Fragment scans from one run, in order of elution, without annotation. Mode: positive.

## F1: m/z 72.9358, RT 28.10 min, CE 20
40.080  100
50.407  100
61.975  100
62.996  100
68.931  100

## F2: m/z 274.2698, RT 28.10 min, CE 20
43.056  45
60.001  22
116.873  22
158.970  100
274.267  60

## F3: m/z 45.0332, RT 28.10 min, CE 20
40.701  100

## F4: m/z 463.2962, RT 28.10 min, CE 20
60.940  13
65.916  13
163.860  59
164.918  43
254.161  13
267.045  13
326.403  13
377.193  15
424.804  13
463.294  100

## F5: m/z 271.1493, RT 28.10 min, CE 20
45.033  100
76.026  15
133.033  60
138.126  15
147.923  92
174.936  15
176.839  15
196.252  15

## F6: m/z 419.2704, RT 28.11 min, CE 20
46.015  13
72.998  13
98.118  13
115.045  13
125.100  13
138.170  13
138.895  13
165.860  13
185.926  51
191.033  71
212.831  13
237.912  13
337.219  43
342.149  13
345.337  13
399.114  13
419.273  100

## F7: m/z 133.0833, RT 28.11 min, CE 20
47.912  24
54.985  24
56.940  100
66.907  24

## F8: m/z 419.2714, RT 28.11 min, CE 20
46.016  9
78.959  9
142.897  30
250.895  9
299.688  9
317.063  19
324.730  9
325.971  9
342.883  31
380.074  9
419.273  100

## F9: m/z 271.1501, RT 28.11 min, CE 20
83.997  20
90.901  100
98.046  20
103.960  20
120.948  80
121.998  20
127.148  20
150.912  100
235.764  20

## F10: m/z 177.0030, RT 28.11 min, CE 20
53.042  73
55.934  100
56.964  92
88.094  19
93.971  19
134.110  19

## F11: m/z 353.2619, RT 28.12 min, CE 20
43.948  21
45.033  77
49.968  23
53.038  100
121.061  81
123.054  88
171.787  21
285.884  21
309.063  21

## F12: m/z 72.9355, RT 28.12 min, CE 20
55.933  100
57.933  49
58.887  12

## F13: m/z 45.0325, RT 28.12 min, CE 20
45.035  100

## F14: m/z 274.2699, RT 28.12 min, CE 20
94.024  59
104.049  16
114.981  31
131.917  16
231.005  100

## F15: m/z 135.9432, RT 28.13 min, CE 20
60.985  100
88.778  11
113.139  11
115.656  11
116.480  11
118.540  11
123.967  11
131.632  11

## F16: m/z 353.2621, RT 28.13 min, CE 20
45.033  100
55.933  25
56.973  8
121.063  28
191.029  32
218.760  8
238.847  25
241.963  8
249.746  8
262.050  8
273.167  8
291.229  31
313.098  28
317.889  8
318.383  8
331.054  8

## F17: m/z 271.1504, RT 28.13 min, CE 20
57.069  58
72.936  56
72.947  13
77.036  86
81.936  9
90.961  46
152.908  43
174.006  9
187.046  9
232.072  9
254.244  100

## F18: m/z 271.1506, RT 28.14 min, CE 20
50.976  15
57.069  100
109.924  62
131.931  15
138.959  57
142.085  90
143.015  15
151.916  56
161.905  15
166.075  36
168.882  15
187.998  15
188.954  77
212.922  15
212.998  56
254.244  61

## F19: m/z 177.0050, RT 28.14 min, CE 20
55.933  73
56.967  49
88.992  33
94.934  14
112.988  100
135.104  63
145.128  14

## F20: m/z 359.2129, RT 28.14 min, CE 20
45.031  76
179.016  100
249.209  24
311.299  24
319.135  24
357.363  24

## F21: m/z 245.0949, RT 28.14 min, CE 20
52.939  90
54.981  18
57.072  48
90.904  92
122.948  18
185.951  72
216.090  100
216.150  18

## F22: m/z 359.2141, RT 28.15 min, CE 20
43.850  100
79.262  100
101.018  100
112.421  100
217.362  100
272.663  100
318.058  100
318.456  100
332.640  100

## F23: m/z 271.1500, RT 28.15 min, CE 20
123.947  100
127.127  18
138.966  96
150.934  73
173.913  100
186.954  57
227.830  18
233.866  18
254.236  92
254.243  100

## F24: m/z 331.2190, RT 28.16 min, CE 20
57.069  34
67.053  34
90.946  41
111.113  38
128.032  8
168.921  20
192.047  47
211.016  8
212.783  17
241.952  24
242.950  20
255.019  40
256.130  8
297.074  32
312.307  8
313.278  32
331.215  100

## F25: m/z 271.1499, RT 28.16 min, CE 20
50.015  16
72.998  16
151.920  79
160.907  60
166.886  16
174.990  72
203.224  16
227.948  67
228.955  67
229.037  65
254.244  100

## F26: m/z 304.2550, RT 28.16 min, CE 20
102.068  32
133.906  100
185.095  32
185.793  32
222.952  82
279.939  32

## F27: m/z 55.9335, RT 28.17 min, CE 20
51.709  18
55.934  100

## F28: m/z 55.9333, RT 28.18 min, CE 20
51.003  100
52.690  100

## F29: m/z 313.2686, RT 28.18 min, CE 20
74.031  100
94.005  16
133.908  49
157.799  16
159.024  16
207.907  16
254.076  16
259.881  16
300.115  16
313.266  60

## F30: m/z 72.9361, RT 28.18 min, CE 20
40.623  24
56.984  24
72.934  100

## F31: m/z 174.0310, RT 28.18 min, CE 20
44.992  19
100.855  19
136.109  19
146.011  100

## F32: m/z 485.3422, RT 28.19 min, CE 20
45.031  78
57.067  61
61.039  70
71.893  17
83.874  17
103.026  17
138.895  17
227.124  96
227.235  17
247.209  100
278.193  17
285.284  17
291.228  20
325.906  56
389.870  74
391.048  17
411.030  17

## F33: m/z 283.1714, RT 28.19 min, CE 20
41.325  9
43.054  51
45.033  100
52.754  9
54.597  9
57.070  39
75.541  9
93.213  9
160.098  9
164.918  22
241.086  25
243.808  9
277.064  9

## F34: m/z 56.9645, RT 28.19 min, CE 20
50.204  100

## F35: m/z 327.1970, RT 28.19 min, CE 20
42.023  26
43.053  94
60.987  26
102.122  26
138.984  100
180.214  26
191.049  26
226.186  26
280.997  26

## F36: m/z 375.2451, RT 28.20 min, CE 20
61.038  13
66.058  3
120.078  3
122.165  3
140.913  7
151.173  3
164.953  3
219.050  16
219.854  3
242.898  3
258.747  3
269.961  11
270.929  16
275.076  9
283.329  12
289.697  3
311.011  3
375.243  100

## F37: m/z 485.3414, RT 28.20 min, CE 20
45.032  100
61.039  92
72.937  33
122.067  82
128.900  15
215.942  15
258.950  97
272.147  48
307.242  53
311.199  15
312.887  85
318.097  15
401.756  15
409.837  25
419.759  15
459.674  15
471.776  15

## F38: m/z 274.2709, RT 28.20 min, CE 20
42.032  43
56.942  64
155.984  43
190.159  10
211.823  10
231.876  10
271.258  10
274.268  100

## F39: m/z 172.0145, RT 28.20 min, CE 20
57.713  100
62.275  100
79.303  100
87.961  100
104.836  100
115.115  100
170.225  100

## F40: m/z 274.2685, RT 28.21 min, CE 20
66.943  12
67.023  12
69.098  12
118.965  100
151.110  65
185.198  12
212.863  12

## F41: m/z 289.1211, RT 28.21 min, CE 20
52.042  13
53.940  20
167.826  13
224.959  13
227.137  13
245.787  13
289.124  100

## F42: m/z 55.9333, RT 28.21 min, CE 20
55.932  100

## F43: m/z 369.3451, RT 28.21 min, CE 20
58.073  18
77.038  62
91.977  16
115.930  16
124.146  16
127.885  68
133.100  100
161.130  66
165.088  62
217.189  86
258.885  30
296.088  16
298.706  16
312.322  21
356.223  16
359.139  16

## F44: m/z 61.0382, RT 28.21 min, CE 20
43.983  100
50.964  15

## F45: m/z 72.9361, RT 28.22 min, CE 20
40.647  23
46.187  23
47.947  23
55.367  23
57.467  23
61.007  100

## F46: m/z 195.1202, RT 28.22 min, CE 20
50.594  19
56.964  100
69.056  19
76.432  19
79.493  19
93.263  19
107.476  19
120.782  19
166.547  19

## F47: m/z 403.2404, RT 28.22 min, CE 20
57.073  44
115.083  10
119.088  10
254.823  10
271.859  10
309.123  10
317.911  37
344.797  10
345.199  32
354.137  10
403.239  100

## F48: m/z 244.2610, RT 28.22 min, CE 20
41.033  11
61.040  35
88.103  11
244.258  100

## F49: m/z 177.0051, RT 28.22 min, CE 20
42.898  18
45.032  100
50.826  18
52.727  18
53.016  18
61.785  18
65.183  18
71.869  18
76.732  18
103.316  18
116.618  18
132.426  18
153.361  18
159.256  18
161.933  18

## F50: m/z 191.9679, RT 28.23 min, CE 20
40.104  90
74.344  90
93.539  90
100.346  100
112.647  90
121.003  90
122.279  90
173.281  90

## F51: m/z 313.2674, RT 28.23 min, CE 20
58.074  100
58.918  20
131.917  87
159.016  93
165.009  20
195.910  67
213.001  78
230.958  20
239.145  67

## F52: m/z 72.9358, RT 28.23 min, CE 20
63.890  100

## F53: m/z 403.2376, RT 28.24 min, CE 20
54.940  10
102.885  10
113.864  10
173.012  10
195.867  10
242.903  10
264.077  31
322.702  10
334.169  10
366.958  10
377.895  10
403.239  100

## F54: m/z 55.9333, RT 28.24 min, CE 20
55.935  100

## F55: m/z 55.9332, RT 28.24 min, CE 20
41.647  10
42.151  10
55.932  100

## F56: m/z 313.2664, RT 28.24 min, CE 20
57.067  100
62.981  54
84.875  14
148.928  40
216.915  14
225.915  45
236.975  60
276.329  14
308.234  14

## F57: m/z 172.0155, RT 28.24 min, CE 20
68.015  22
99.104  22
126.016  22
154.989  22
159.022  100

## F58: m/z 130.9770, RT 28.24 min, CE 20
53.854  13
56.964  100
78.412  13
80.847  13
87.053  13
89.906  13
105.791  13

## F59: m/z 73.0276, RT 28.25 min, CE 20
49.598  100
53.313  100

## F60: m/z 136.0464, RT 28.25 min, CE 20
53.719  100
57.040  100
61.001  100
69.674  100
126.270  100

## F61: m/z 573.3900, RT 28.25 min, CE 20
46.957  21
52.031  21
53.955  21
152.836  21
219.099  21
259.132  21
300.693  21
344.386  21
358.701  21
399.249  21
401.878  60
485.337  100
500.997  21
505.740  21

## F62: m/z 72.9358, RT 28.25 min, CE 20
45.235  100
50.157  100
56.556  100
67.301  100

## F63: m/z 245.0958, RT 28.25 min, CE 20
58.064  94
92.101  19
92.914  19
123.852  19
136.107  100
163.087  19
205.089  83
210.945  19

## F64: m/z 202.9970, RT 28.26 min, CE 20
51.845  100
84.274  100
139.953  100
142.448  100
144.346  100
163.750  100
172.984  100
173.194  100

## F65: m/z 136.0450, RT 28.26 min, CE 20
43.981  100
45.780  45
64.134  45
106.488  45
107.378  45
113.064  45
118.730  45
127.961  45
130.822  45

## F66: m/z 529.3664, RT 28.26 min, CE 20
45.038  100
86.029  18
115.048  18
177.110  96
203.206  18
208.034  18
331.013  86
364.818  49
381.107  61
403.497  20
405.267  18
459.769  18
471.046  18
491.324  18
506.511  18
523.039  18

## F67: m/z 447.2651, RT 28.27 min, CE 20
136.050  91
154.031  21
179.207  23
237.079  21
280.057  21
288.989  81
307.878  21
328.893  100
352.784  21
395.937  21
398.712  21
404.296  77
430.896  21
447.268  79

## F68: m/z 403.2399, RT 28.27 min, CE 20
92.064  8
147.975  8
197.036  33
225.279  8
228.989  8
252.733  8
258.909  8
260.921  8
324.900  8
332.703  8
383.686  8
403.241  100

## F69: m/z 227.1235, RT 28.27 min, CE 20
41.038  20
53.036  89
112.890  16
151.061  100
153.038  16

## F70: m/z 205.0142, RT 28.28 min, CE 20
46.160  100
100.656  100
179.182  100
199.249  100

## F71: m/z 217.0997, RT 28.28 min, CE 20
55.933  100
59.049  19
70.956  36
73.025  76
83.065  9
127.155  9
156.828  9
193.868  25

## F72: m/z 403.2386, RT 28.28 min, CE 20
86.041  4
133.086  20
178.934  5
185.810  4
192.012  4
209.028  4
226.986  4
239.131  4
290.897  4
291.769  23
365.106  4
395.305  4
403.240  100

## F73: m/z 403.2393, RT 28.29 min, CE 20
41.940  9
228.994  9
340.175  9
362.123  9
369.289  9
403.240  100

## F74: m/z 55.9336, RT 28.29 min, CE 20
42.635  16
55.934  100

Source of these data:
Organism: Homo sapiens
Acquired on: Bruker TIMS tof MS
Extract: FASP filtrate
Material: urine
Sample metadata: sample source: Urine; factor: Metabolite peak Area
Project: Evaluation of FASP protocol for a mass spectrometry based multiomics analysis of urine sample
